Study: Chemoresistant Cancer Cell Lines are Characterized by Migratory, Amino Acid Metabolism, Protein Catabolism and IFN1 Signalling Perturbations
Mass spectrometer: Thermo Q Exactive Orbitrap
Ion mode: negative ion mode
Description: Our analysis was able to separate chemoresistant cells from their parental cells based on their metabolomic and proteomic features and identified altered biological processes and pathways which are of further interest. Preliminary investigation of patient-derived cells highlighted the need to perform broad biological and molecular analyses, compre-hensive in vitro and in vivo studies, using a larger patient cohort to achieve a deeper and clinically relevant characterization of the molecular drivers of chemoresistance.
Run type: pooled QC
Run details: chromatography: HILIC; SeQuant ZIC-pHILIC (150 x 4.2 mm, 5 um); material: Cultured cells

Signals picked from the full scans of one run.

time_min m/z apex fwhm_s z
3.94 209.8275 1.1e6 21 -
3.94 238.7561 8.6e5 23 -
3.94 116.9342 5.6e5 22 -
3.96 515.3277 1.0e6 6 -
3.97 118.8967 2.2e6 31 -
4.02 539.4116 3.2e6 27 -
4.05 379.0136 2.3e6 4 -
4.05 448.3060 2.2e6 9 -
4.08 202.5959 2.9e6 9 -
4.08 242.1752 2.7e6 10 -
4.08 565.8454 2.3e6 5 -
4.09 202.1271 3.8e6 18 -
4.11 821.5725 2.6e6 57 -
4.11 92.0675 2.0e6 19 -
4.12 411.2922 3.3e6 14 -
4.12 381.0120 3.1e6 11 -
4.12 155.1434 2.8e6 8 -
4.12 132.8632 2.7e6 11 -
4.12 239.1222 2.5e6 16 -
4.14 569.8418 3.3e6 23 -
4.15 318.7232 2.7e6 29 -
4.15 532.4294 2.6e6 17 -
4.17 202.1838 3.3e6 8 -
4.17 614.4516 2.5e6 18 -
4.17 482.9067 2.5e6 12 -
4.18 401.2901 2.5e6 14 -
4.18 157.1228 2.0e6 8 -
4.20 352.0033 1.9e6 14 -
4.21 792.5372 2.5e6 23 -
4.21 129.0919 2.5e6 14 -
4.23 201.1959 3.3e6 11 -
4.23 479.9149 1.8e6 8 -
4.24 223.1308 1.8e6 11 -
4.26 429.3024 3.4e6 7 -
4.26 202.5980 3.4e6 4 -
4.26 567.4435 2.7e6 28 -
4.26 188.0751 1.5e6 6 -
4.26 291.0845 1.3e6 5 -
4.27 118.8969 3.2e6 21 -
4.27 202.1211 3.1e6 12 -
4.27 199.1705 2.0e6 16 -
4.27 265.0695 1.8e6 11 -
4.27 494.5912 1.8e6 17 -
4.29 565.8443 2.1e6 12 -
4.29 98.9336 1.4e6 14 -
4.29 430.9889 1.2e6 12 -
4.30 185.8682 3.1e6 20 -
4.30 190.0502 1.1e6 9 -
4.32 201.2278 2.1e6 8 -
4.32 308.1144 1.9e6 5 -
4.33 373.2584 1.4e6 9 -
4.33 161.8839 9.7e5 7 -
4.35 187.8661 2.3e6 16 -
4.36 265.1469 9.4e5 11 -
4.36 171.1022 9.1e5 9 -
4.38 486.3434 1.6e6 9 -
4.38 212.8000 1.5e6 9 -
4.39 556.3241 1.0e6 7 -
4.39 159.8864 9.6e5 6 -
4.41 156.0665 2.1e6 11 -
4.41 387.6931 2.1e6 8 -
4.41 231.1232 1.4e6 5 -
4.41 508.1207 8.4e5 5 -
4.41 347.2796 6.0e5 4 -
4.42 381.6988 3.2e6 14 -
4.42 96.9354 2.7e6 17 -
4.42 492.5935 2.7e6 22 -
4.42 474.6269 2.3e6 13 -
4.42 472.6296 2.1e6 9 -
4.42 298.7600 2.0e6 13 -
4.42 476.6261 1.5e6 13 -
4.42 216.7954 1.3e6 5 -
4.42 563.5593 8.0e5 5 -
4.42 202.6014 6.0e5 5 -
4.42 766.5265 5.3e5 7 -
4.44 451.3279 3.7e6 20 -
4.44 490.5949 2.1e6 8 -
4.44 214.7972 1.9e6 12 -
4.44 404.8194 1.7e6 4 -
4.44 585.2027 1.6e6 9 -
4.44 129.0720 1.1e6 6 -
4.44 464.3013 1.1e6 6 -
4.44 293.1756 1.1e6 16 -
4.44 495.7493 1.1e6 4 -
4.44 332.6593 1.0e6 5 -
4.44 331.2119 6.5e5 5 -
4.44 205.1592 5.7e5 12 -
4.45 279.0801 3.4e6 5 1
4.45 315.8864 3.2e6 4 -
4.45 406.8166 2.9e6 4 -
4.45 96.9695 1.7e6 169 -
4.45 319.8817 1.5e6 4 -
4.45 470.6315 9.2e5 5 -
4.47 105.9357 3.0e6 21 -
4.47 372.1559 2.0e6 6 -
4.47 231.5887 1.7e6 4 -
4.47 238.1078 1.0e6 10 -
4.47 487.3043 9.8e5 5 -
4.47 178.0869 9.0e5 6 -
4.47 189.1128 7.1e5 5 -
4.47 101.0606 7.1e5 5 -
4.47 794.5481 6.5e5 7 -
4.48 127.8970 2.7e6 33 -
4.48 597.3859 2.5e6 3 -
4.48 189.5424 2.4e6 4 -
4.48 182.0455 2.2e6 5 -
4.48 357.0606 2.1e6 3 -
4.48 174.0590 1.7e6 5 -
4.48 578.9460 1.7e6 15 -
4.48 174.0226 1.2e6 4 -
4.48 206.0817 1.2e6 3 -
4.48 323.1066 1.1e6 5 -
4.48 301.9785 1.1e6 5 -
4.48 157.0868 9.9e5 5 -
4.48 464.1850 9.6e5 3 -
4.48 149.0605 9.3e5 5 -
4.48 178.0268 9.3e5 3 -
4.48 172.0977 8.3e5 3 -
4.48 184.0977 8.1e5 4 -
4.48 580.9489 6.6e5 15 -
4.48 193.0514 6.2e5 6 -
4.48 143.0712 4.2e5 5 -
4.50 515.0242 3.7e6 6 -
4.50 203.8683 3.4e6 9 -
4.50 205.8667 3.3e6 8 -
4.50 254.6975 3.1e6 4 -
4.50 518.0265 2.9e6 8 1
4.50 116.9342 2.6e6 9 -
4.50 258.5114 2.3e6 6 -
4.50 517.0256 2.1e6 8 -
4.50 233.1022 1.3e6 4 -
4.50 302.9776 1.1e6 8 -
4.50 547.4881 1.0e6 5 -
4.50 271.0179 9.9e5 4 -
4.50 604.9645 8.7e5 6 -
4.50 229.1340 8.2e5 5 -
4.50 207.8650 8.0e5 5 -
4.50 296.7975 7.4e5 6 -
4.50 157.0503 4.9e5 10 -
4.52 158.0820 1.5e6 8 -
4.52 547.9907 1.2e6 6 -
4.52 261.1366 7.4e5 6 -
4.53 220.0645 1.7e6 8 -
4.53 218.8279 8.7e5 15 -
4.53 606.9614 5.6e5 8 -
4.53 288.1562 4.1e5 8 -
4.55 285.7990 2.0e6 10 -
4.55 394.6953 1.1e6 12 -
4.55 307.7607 7.6e5 14 -
4.55 1094.9875 7.3e5 8 -
4.55 374.7315 7.2e5 10 -
4.55 328.1513 6.5e5 7 -
4.56 187.0067 1.8e6 24 -
4.56 283.8008 1.6e6 10 -
4.56 1096.9879 1.1e6 9 -
4.56 198.8645 9.6e5 15 -
4.56 376.7292 6.0e5 11 -
4.56 396.6933 5.7e5 8 -
4.56 143.0347 4.1e5 36 -
4.58 305.7628 3.0e6 14 -
4.58 301.7670 2.7e6 12 -
4.58 287.7971 8.2e5 13 -
4.58 390.6993 8.0e5 6 -
4.59 577.9525 1.9e6 15 -
4.59 392.6973 1.8e6 13 -
4.59 576.9459 9.9e5 15 -
4.59 288.4731 4.7e5 10 -
4.61 266.4783 7.1e5 15 -
4.62 188.0924 1.8e6 11 -
4.62 479.1956 1.8e6 15 -
4.68 138.8599 1.6e6 22 -
4.68 201.1183 5.8e5 8 -
4.70 480.1992 4.5e5 16 -
4.71 185.1054 2.5e6 26 2
4.71 287.9524 6.4e5 11 -
4.71 169.0980 5.8e5 54 -
4.71 471.1142 4.2e5 16 -
4.73 822.5764 4.2e5 35 -
4.76 372.2212 2.1e6 25 -
4.76 433.1396 1.5e6 21 -
4.76 351.1014 1.4e6 13 1
4.76 469.1165 6.7e5 14 -
4.76 430.9889 6.2e5 31 -
4.76 289.9497 5.2e5 15 -
4.77 435.1379 7.7e5 13 -
4.82 166.0540 3.6e6 154 -
4.82 613.3879 1.6e6 20 1
4.82 94.9804 1.1e6 40 -
4.82 675.3883 7.3e5 23 1
4.82 277.9470 4.2e5 6 -
4.82 224.8015 4.0e5 25 -
4.86 172.0613 7.7e5 14 -
4.86 432.9870 5.3e5 36 -
4.88 204.8376 6.2e5 56 -
4.88 229.7905 4.6e5 67 -
4.89 325.6914 4.3e5 58 -
4.89 428.5602 4.2e5 27 -
4.91 118.8970 3.2e6 133 -
4.91 100.9854 5.9e5 115 -
4.92 161.8843 1.4e6 53 -
